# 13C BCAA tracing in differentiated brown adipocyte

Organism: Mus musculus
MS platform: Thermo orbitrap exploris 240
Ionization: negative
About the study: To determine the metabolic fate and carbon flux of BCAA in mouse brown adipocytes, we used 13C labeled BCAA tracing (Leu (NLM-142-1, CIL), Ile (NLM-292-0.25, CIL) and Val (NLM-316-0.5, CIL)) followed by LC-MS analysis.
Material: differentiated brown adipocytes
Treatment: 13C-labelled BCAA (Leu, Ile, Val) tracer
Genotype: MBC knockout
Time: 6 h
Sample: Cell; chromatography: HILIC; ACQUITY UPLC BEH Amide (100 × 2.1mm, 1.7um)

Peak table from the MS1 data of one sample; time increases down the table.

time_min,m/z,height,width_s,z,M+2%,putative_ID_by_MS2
0.31,202.0788,9.7e6,4,1,-,
0.37,202.0788,6.8e6,2,-,-,
0.53,255.2330,1.4e7,2,1,1,
0.53,283.2643,1.0e7,2,1,2,
0.53,146.9660,2.7e6,2,-,-,
0.54,265.1480,3.2e6,1,1,-,
0.54,155.0017,3.1e6,1,1,-,
0.54,473.2825,2.8e6,1,1,4,
0.54,351.2202,2.6e6,1,1,25,
0.54,250.1449,2.3e6,1,1,-,
0.54,116.9286,2.2e6,3,-,-,
0.54,379.2516,2.0e6,1,1,-,
0.54,465.3042,1.0e6,1,1,-,
0.54,339.1993,5.3e7,2,1,4,
0.54,141.0170,4.0e6,4,-,-,
0.54,485.2825,3.0e6,2,1,6,
0.54,204.9465,2.0e6,2,1,61,
0.54,213.0153,1.3e6,2,-,-,
0.54,421.2027,1.1e6,3,1,-,
0.54,325.1844,1.4e8,3,1,5,C18H29O3S-
0.54,407.1870,2.5e6,3,1,-,
0.54,375.1726,2.2e6,2,1,-,
0.54,410.1615,1.1e6,3,1,-,
0.55,311.1688,1.2e8,3,1,4,C17H27O3S-
0.55,393.1714,2.0e6,3,1,-,
0.55,112.9858,1.6e6,5,1,-,
0.55,637.3599,1.3e6,2,1,-,
0.56,297.1532,5.5e7,3,1,5,
0.56,155.0018,2.6e6,25,-,-,C3H7O5S-
0.56,287.1430,2.0e6,3,2,-,
0.56,281.0596,1.7e6,3,-,-,
0.56,272.1194,1.3e6,3,2,-,
0.56,396.1459,1.1e6,3,-,-,
0.58,379.1557,1.1e6,4,-,-,C18H28NaO5S-
0.59,761.4134,9.9e6,3,1,-,
0.59,758.4390,5.7e6,3,1,-,
0.59,734.3946,4.9e6,3,1,26,
0.59,433.0813,1.4e6,3,-,-,
0.59,280.1352,1.2e6,3,-,-,
0.59,309.1532,1.2e6,3,1,-,
0.61,273.1273,1.9e7,3,2,-,
0.61,165.0409,1.4e7,3,-,-,
0.61,359.0624,6.8e6,3,-,-,
0.61,777.4084,6.6e6,3,1,-,
0.61,774.4339,4.3e6,3,-,-,
0.61,242.0130,3.9e6,4,1,-,C9H8NO5S-
0.61,497.0765,3.1e6,3,1,-,
0.61,750.3895,2.5e6,3,1,-,
0.61,274.1252,1.6e6,3,-,-,
0.61,447.0639,1.5e6,3,-,-,
0.61,166.0404,1.4e6,3,-,-,
0.61,714.4125,1.2e6,3,-,-,
0.62,313.0787,1.5e7,4,1,14,
0.62,205.1598,1.0e7,3,-,-,
0.62,267.1392,8.3e6,3,-,-,C18H19O2-
0.62,233.1548,2.8e6,3,-,-,
0.62,314.0776,2.4e6,4,-,-,
0.62,373.0448,1.9e6,3,-,-,
0.62,433.0664,1.6e6,3,-,-,
0.62,297.0474,1.1e6,4,-,-,
0.62,91.0220,1.1e6,3,-,-,
0.63,202.0788,3.6e8,8,1,-,
0.63,170.9855,1.4e8,3,1,33,C7H4ClO3-
0.63,434.2659,9.1e7,3,1,3,
0.63,374.2445,6.1e7,3,1,-,
0.63,239.0598,3.5e7,5,1,9,
0.63,223.0284,7.8e6,5,1,9,
0.63,355.2275,7.4e6,3,1,-,C23H31O3-
0.63,481.2022,7.1e6,3,-,-,
0.63,240.0594,5.0e6,5,-,-,
0.63,423.0576,3.9e6,3,1,10,
0.63,112.9881,2.5e6,10,-,-,
0.63,210.0409,2.0e6,3,-,-,C9H8NO5-
0.63,211.1340,2.0e6,3,-,-,
0.63,253.1446,1.4e6,3,-,-,
0.63,349.2051,1.2e6,3,-,-,
0.63,224.0280,1.0e6,5,-,-,
0.65,437.2405,2.5e7,3,1,3,
0.65,158.0612,9.2e6,3,1,-,Indole-3-acetaldehyde; C10H9NO [M-H]-
0.65,410.2214,7.6e6,3,1,31,
0.66,415.3064,2.6e7,3,-,-,
0.66,259.1116,1.4e6,3,-,-,
0.66,82.9541,1.1e6,5,-,-,
0.68,146.9660,4.8e6,7,-,-,
0.68,119.9761,2.3e6,6,-,-,C2H2NO3S-
0.69,239.1289,4.6e7,3,-,-,C13H19O4-
0.69,473.2181,2.3e7,4,1,-,
0.69,227.1079,2.1e7,3,-,-,
0.69,165.0409,1.4e7,3,-,-,
0.69,195.1391,5.6e6,3,-,-,
0.69,151.0401,4.2e6,3,-,-,
0.69,164.9863,2.6e6,3,-,-,C4H5O5S-
0.69,449.1746,2.5e6,3,-,-,
0.69,166.0405,1.3e6,3,-,-,
0.69,225.0077,1.1e6,3,-,-,
0.71,171.1391,4.4e7,3,1,-,
0.71,429.2646,4.3e7,3,-,-,C26H37O5-
0.71,196.0253,6.6e6,3,-,-,C8H6NO5-
0.71,185.1547,6.1e6,3,-,-,
0.71,135.0452,4.1e6,3,-,-,
0.71,121.0296,3.8e6,3,-,-,
0.72,255.2331,1.5e8,3,1,-,
0.72,283.2644,5.9e7,3,1,-,
0.72,199.1705,2.4e7,3,1,-,
0.72,281.2488,2.2e7,3,1,-,C18H33O2-
0.72,253.2175,1.7e7,3,-,-,
0.72,490.3023,8.8e6,3,-,-,
0.72,241.2174,6.6e6,3,-,-,
0.72,351.2202,6.0e6,3,1,-,
0.72,153.9816,5.5e6,3,-,-,
0.72,213.1860,3.7e6,3,1,-,
0.72,337.2363,3.7e6,3,1,-,
0.72,225.1861,3.1e6,3,-,-,
0.72,379.2519,2.5e6,3,-,-,
0.72,228.2050,2.4e6,3,-,-,
0.72,269.2487,2.2e6,3,-,-,
0.72,202.0739,2.1e6,5,-,-,
0.72,202.0731,2.0e6,3,-,-,
0.72,222.9127,1.8e6,3,-,-,
0.72,224.9097,1.8e6,3,-,-,
0.72,241.1447,1.4e6,3,-,-,
0.72,365.2670,1.2e6,3,-,-,
0.74,293.1760,2.3e7,4,1,-,
0.74,356.1711,7.1e6,4,1,-,
0.74,141.0170,5.0e6,13,1,1,
0.74,182.0459,2.1e6,4,-,-,
0.74,201.0257,1.4e6,4,-,-,
0.74,217.0031,1.3e6,4,-,-,
0.74,110.9758,1.2e6,4,-,-,
0.75,209.9491,8.9e6,3,1,14,
0.75,146.9660,8.2e6,3,-,-,
0.75,135.0756,5.8e6,5,-,-,
0.75,231.9436,1.5e6,6,-,-,
0.75,316.9213,1.1e6,5,-,-,
0.77,157.1234,1.2e7,4,1,-,
0.78,202.9673,8.1e6,9,1,67,C8H5Cl2O2-
0.78,129.0558,4.9e6,3,-,-,
0.78,158.9774,1.1e6,8,1,59,
0.81,135.0758,1.1e8,4,-,-,
0.82,217.0790,2.4e6,16,1,-,
0.84,220.0535,1.7e6,15,-,-,
0.85,112.9879,1.6e6,16,-,-,
0.87,192.9457,2.8e6,4,-,-,
0.87,351.2205,1.1e6,6,1,-,
0.87,253.2174,1.1e6,4,1,-,
0.88,255.2331,1.3e7,4,1,1,
0.88,293.1412,2.0e6,13,-,-,
0.89,135.0759,2.1e8,8,1,-,
0.89,129.0559,1.6e7,6,-,-,
0.91,115.0038,3.3e6,3,1,-,
0.91,227.2018,2.0e6,3,1,-,
0.94,199.1705,6.9e6,3,1,-,
0.94,182.0460,1.2e6,4,-,-,
0.94,122.9758,1.2e6,3,-,-,C2H3O4S-
0.95,135.0785,2.4e6,5,1,57,
0.95,135.0726,1.9e6,17,-,-,
0.95,202.0723,1.3e6,11,-,-,
0.97,129.0558,1.7e7,5,1,3,C6H9O3-
0.97,134.0727,1.2e7,17,-,-,
0.97,146.9588,3.2e6,7,-,-,
0.97,143.1078,1.7e6,4,1,-,
0.98,135.0759,2.4e8,10,1,1,
0.98,171.1391,3.5e6,3,1,-,
1.00,144.9618,6.8e6,6,-,-,
1.00,141.0170,1.4e6,8,-,-,
1.01,347.0162,2.1e6,15,1,68,
1.03,189.9550,8.6e6,7,1,-,
1.03,157.1234,6.4e6,4,1,-,C9H17O2-
1.03,202.0730,1.4e6,17,-,-,
1.05,129.0195,4.0e6,6,1,-,C5H5O4-
1.07,191.9520,7.5e6,7,-,-,
1.07,120.0569,1.0e6,3,-,-,
1.08,188.9456,1.1e6,9,-,-,
1.10,144.9618,1.2e7,6,-,-,
1.10,188.9548,2.6e6,4,-,-,
1.11,202.0727,1.6e6,17,-,-,
1.11,275.9264,1.5e6,24,-,-,
1.11,193.9491,1.3e6,9,1,-,
1.13,400.8922,3.5e6,14,-,-,
1.13,188.9460,1.5e6,12,-,-,
1.13,188.9470,1.3e6,7,-,-,
1.13,284.9397,1.1e6,18,1,74,
1.14,380.9072,2.8e6,12,1,56,
1.16,202.0788,2.3e8,35,1,-,
1.16,188.9516,1.8e8,15,1,68,C7H3Cl2O2-
1.16,192.9457,2.0e7,15,1,-,
1.16,144.9618,1.4e7,4,1,68,
1.16,402.8892,4.5e6,14,1,50,
1.16,378.9102,2.0e6,12,1,-,
1.16,148.9559,1.4e6,16,1,-,
1.16,246.9103,1.1e6,21,1,98,
1.17,120.0569,3.0e7,4,-,-,
1.19,78.9189,6.6e6,3,-,-,
1.19,235.0824,3.0e6,8,1,-,C9H15O7-
1.20,80.9168,8.1e6,5,-,-,
1.20,202.0735,1.6e6,13,-,-,
1.20,188.9472,1.4e6,4,-,-,
1.20,141.0170,1.3e6,5,-,-,
1.23,120.0569,6.4e7,4,1,-,
1.24,202.0850,1.5e6,33,-,-,
1.26,135.0758,1.6e8,3,1,-,
1.26,120.0586,1.5e6,3,1,-,
1.27,293.1761,5.7e6,8,1,-,C17H25O4-
1.27,356.1711,2.6e6,8,1,-,
1.29,120.0569,7.0e7,12,1,-,
1.29,129.0558,1.5e7,10,1,-,C6H9O3-
1.29,119.0536,2.9e6,8,-,-,
1.29,115.0765,1.0e6,9,-,-,C6H11O2-
1.30,135.0759,1.9e8,9,1,-,
1.32,276.1454,5.8e6,10,1,1,
1.32,293.1411,1.1e6,9,-,-,
1.33,217.0790,1.6e6,11,-,-,
1.33,135.0792,1.6e6,10,-,-,
1.36,202.9673,3.6e6,8,1,-,
1.36,135.0794,1.6e6,4,-,-,
1.38,122.9758,5.9e6,20,-,-,C2H3O4S-
1.38,202.0848,1.5e6,22,-,-,
1.40,115.0765,1.7e6,5,-,-,C6H11O2-
1.42,223.0824,9.9e6,10,1,2,C8H15O7-
1.42,141.0170,1.8e6,13,-,-,
1.43,204.9643,2.0e6,12,-,-,
1.43,89.0244,1.3e6,26,-,-,C3H5O3-
1.45,115.0765,1.6e6,3,1,-,C6H11O2-
1.48,119.0536,3.0e6,12,-,-,
1.49,115.0402,5.4e6,30,1,1,C5H7O3-
1.52,120.0569,8.1e7,6,1,1,
1.55,202.0823,2.7e6,3,-,-,
1.55,273.9294,2.1e6,22,1,-,
1.55,202.0726,1.2e6,13,-,-,
1.56,191.9520,7.5e6,16,1,-,
1.56,119.0536,2.9e6,13,-,-,
1.56,380.9072,2.1e6,13,-,-,
1.58,402.8892,3.8e6,15,1,45,
1.58,400.8922,3.0e6,16,1,4,
1.58,190.9545,1.1e6,14,-,-,
1.59,192.9457,1.6e7,17,-,-,
1.59,144.9618,1.1e7,10,1,62,
1.59,202.0732,1.3e6,11,-,-,
1.59,188.9573,1.1e6,14,-,-,
1.61,189.9550,1.1e7,17,1,-,
1.61,188.9467,1.1e6,11,-,-,
1.62,170.9969,6.2e6,3,1,5,C3H7O6S-
1.62,135.0759,2.2e6,15,-,-,
1.62,378.9102,1.5e6,13,-,-,
1.62,148.9559,1.2e6,17,-,-,
1.62,188.9463,1.1e6,11,-,-,
1.64,120.0569,7.6e7,9,-,-,
1.64,193.9491,1.3e6,16,-,-,
1.64,382.9043,1.2e6,12,1,-,
1.65,144.9618,1.1e7,6,-,-,
1.65,170.9970,8.0e6,4,1,4,C3H7O6S-
1.65,146.9589,6.9e6,6,-,-,
1.65,202.0853,1.2e6,7,-,-,
1.67,133.0507,1.2e6,3,-,-,
1.67,188.9472,1.1e6,4,-,-,
1.69,270.9548,1.9e6,25,1,67,
1.69,366.9990,1.5e6,12,1,63,
1.71,146.9660,4.0e6,13,-,-,
1.74,133.0507,1.8e6,6,1,-,
1.79,141.0170,2.9e6,8,-,-,
1.86,146.9660,3.4e6,12,-,-,
1.89,141.0170,3.2e6,6,-,-,
1.95,141.0170,3.3e6,22,-,-,
1.97,213.0173,1.7e6,7,1,-,
1.97,193.0718,1.6e6,7,1,-,C7H13O6-
1.97,277.0598,1.1e6,5,1,25,
1.99,122.9758,3.8e6,4,-,-,C2H3O4S-
1.99,232.9248,2.2e6,20,-,-,
1.99,183.1027,1.0e6,4,1,-,C10H15O3-
2.00,151.0612,5.0e7,3,-,-,
2.00,172.9579,8.3e6,16,-,-,
2.00,166.0510,3.3e6,23,1,-,Pyridoxal; C8H9NO3 [M-H]-
2.00,241.0831,2.9e6,7,1,-,
2.00,157.0870,2.8e6,7,1,-,C8H13O3-
2.00,356.1031,2.6e6,8,1,4,
2.00,87.0088,2.1e6,20,-,-,C3H3O3-
2.00,210.9737,2.1e6,16,-,-,
2.00,301.1043,2.0e6,7,1,-,C12H17N2O7-
2.00,135.0452,1.6e6,3,1,-,
2.00,154.9474,1.4e6,15,-,-,
2.00,267.1087,1.4e6,9,1,-,C10H19O8-
2.01,131.0351,2.7e6,19,-,-,
2.01,255.2331,2.5e6,19,1,-,
2.01,242.1763,1.7e6,8,1,-,C13H24NO3-
2.01,177.0405,1.7e6,17,1,-,
2.01,232.9791,1.2e6,16,-,-,
2.01,149.0456,1.2e6,5,1,26,
2.01,314.9281,1.2e6,16,-,-,
2.01,116.9286,1.1e6,29,-,-,
2.03,191.0733,1.4e7,10,1,1,
2.03,203.0822,1.1e7,20,-,-,
2.03,190.0770,3.5e6,10,1,27,
2.03,151.0070,3.3e6,4,1,-,C4H7O4S-
2.03,113.0245,2.7e6,18,-,-,
2.03,121.0296,1.9e6,7,-,-,
2.03,283.2644,1.6e6,15,1,-,C18H35O2-
2.03,293.1761,1.3e6,8,1,-,
2.04,152.0646,2.9e6,16,1,-,
2.06,148.0616,1.1e6,14,1,-,
2.09,225.0437,4.5e6,9,1,3,C7H13O6S-
2.09,151.0070,3.5e6,7,-,-,C4H7O4S-
2.09,132.9963,1.9e6,12,1,4,C4H5O3S-
2.09,193.0538,1.6e6,10,-,-,C7H13O4S-
2.09,211.0280,1.1e6,12,-,-,
2.10,111.0201,4.5e6,16,-,-,
2.10,71.0139,1.2e6,17,1,-,
2.11,151.0612,5.1e7,15,-,-,
2.11,89.0244,5.7e6,3,1,-,
2.11,91.0401,5.2e6,4,1,-,C3H7O3-
2.13,75.0088,1.3e6,13,-,-,
2.14,112.9857,1.5e6,38,1,-,
2.16,89.0244,5.4e6,14,-,-,C3H5O3-
2.16,254.9612,1.9e6,16,-,-,
2.16,149.0456,1.2e6,20,-,-,
2.17,121.0296,5.9e6,11,-,-,C7H5O2-
2.21,213.0173,1.8e6,15,-,-,
2.21,227.0674,1.7e6,4,-,-,
2.23,112.9877,1.2e6,12,-,-,
2.26,170.9969,5.8e7,6,1,4,C3H7O6S-
2.30,121.0296,6.1e6,4,-,-,
2.31,227.0674,1.8e6,10,1,-,
2.33,290.0632,1.0e6,12,1,-,
2.34,179.0351,3.0e6,31,1,-,
2.41,141.0170,3.1e6,12,1,-,
2.42,121.0296,7.3e6,10,1,-,
2.42,146.9661,2.1e6,12,-,-,
2.43,137.9867,1.5e6,8,-,-,
2.45,87.0088,4.4e6,5,-,-,
2.46,121.0296,6.5e6,5,-,-,
2.48,87.0087,7.4e6,3,-,-,
2.48,183.0437,5.8e6,13,1,4,
2.52,87.0088,3.6e7,2,-,-,
2.52,169.0118,1.2e6,3,-,-,
2.52,112.9877,1.1e6,5,-,-,
2.53,146.9660,2.5e6,6,-,-,
2.54,87.0087,8.6e7,2,1,-,
2.56,87.0088,1.2e8,4,1,-,
2.57,137.9867,3.0e6,7,1,5,
2.59,171.9864,1.5e6,6,-,-,
2.60,87.0087,2.3e8,3,1,-,C3H3O3-
2.61,121.0296,2.6e6,4,-,-,
2.61,179.0351,1.7e6,6,-,-,
2.63,88.0121,1.2e7,7,-,-,
2.63,146.9660,3.0e6,8,-,-,
2.64,87.0087,2.6e8,5,1,1,C3H3O3-
2.64,202.0788,1.4e8,20,1,-,
2.66,197.0069,8.0e6,13,1,2,
2.66,183.0437,3.0e6,3,-,-,
2.66,137.9867,3.0e6,11,-,-,
2.66,171.9864,1.6e6,7,1,-,
2.69,87.0087,2.4e8,3,1,1,C3H3O3-
2.70,137.0916,1.2e6,22,-,-,
2.72,265.0567,2.7e6,19,-,-,C9H13O9-
2.72,169.0118,1.6e6,3,-,-,
2.72,155.0018,1.4e6,3,-,-,
2.73,87.0087,2.6e8,16,1,-,C3H3O3-
2.77,89.0154,1.8e6,8,-,-,
2.77,155.0018,1.4e6,4,-,-,
2.80,197.0069,6.4e6,7,-,-,
2.80,146.9660,2.8e6,10,-,-,
2.85,169.0119,1.8e6,15,1,-,
2.86,88.0121,8.3e6,7,-,-,
2.86,146.9660,2.7e6,3,-,-,
2.87,155.0018,2.0e6,6,-,-,
2.90,87.0088,6.7e7,3,-,-,C3H3O3-
2.93,87.0087,4.4e7,3,-,-,C3H3O3-
2.93,333.0918,2.0e6,12,1,4,C16H17N2O4S-
2.96,151.0613,5.1e6,9,-,-,
2.97,255.1087,1.2e7,11,1,1,C9H19O8-
2.97,197.0317,4.8e6,7,1,2,C6H5N4O4-
2.97,231.0642,1.5e6,11,1,35,
2.98,195.0875,3.4e6,8,1,-,C7H15O6-
3.03,141.0170,3.8e6,9,1,1,
3.03,163.0612,3.8e6,5,-,-,C6H11O5-
3.03,155.0018,2.6e6,9,-,-,C3H7O5S-
3.05,87.0088,1.1e7,4,-,-,
3.07,151.0613,4.4e6,10,-,-,
3.07,163.0612,4.1e6,6,1,-,C6H11O5-
3.07,141.0171,3.9e6,11,1,1,
3.12,155.0018,2.7e6,10,-,-,C3H7O5S-
3.13,124.9915,2.6e6,10,1,4,C2H5O4S-
3.16,217.0031,1.1e6,21,1,-,
3.19,146.9660,2.5e6,12,-,-,
3.22,141.0175,2.3e6,3,-,-,
3.23,92.9280,2.0e6,3,-,-,
3.23,119.9470,1.3e6,7,-,-,
3.25,209.9491,5.6e6,5,1,15,
3.26,213.0172,3.6e6,12,1,34,C6H10ClO6-
3.27,94.9251,2.6e6,7,-,-,
3.27,182.9301,1.4e6,7,1,42,
3.29,199.0380,1.9e6,7,1,33,
3.30,100.0040,1.2e6,10,1,-,C3H2NO3-
3.31,306.0582,1.9e6,6,1,-,
3.33,279.0390,2.5e7,7,1,31,
3.33,243.0623,1.7e6,7,1,-,
3.37,343.0884,5.6e6,4,1,36,
3.37,307.1124,5.0e6,4,1,4,C15H19N2O3S-
3.37,151.0613,2.0e6,7,-,-,
3.38,201.0537,5.2e6,9,1,34,
3.40,195.9762,1.2e6,19,-,-,
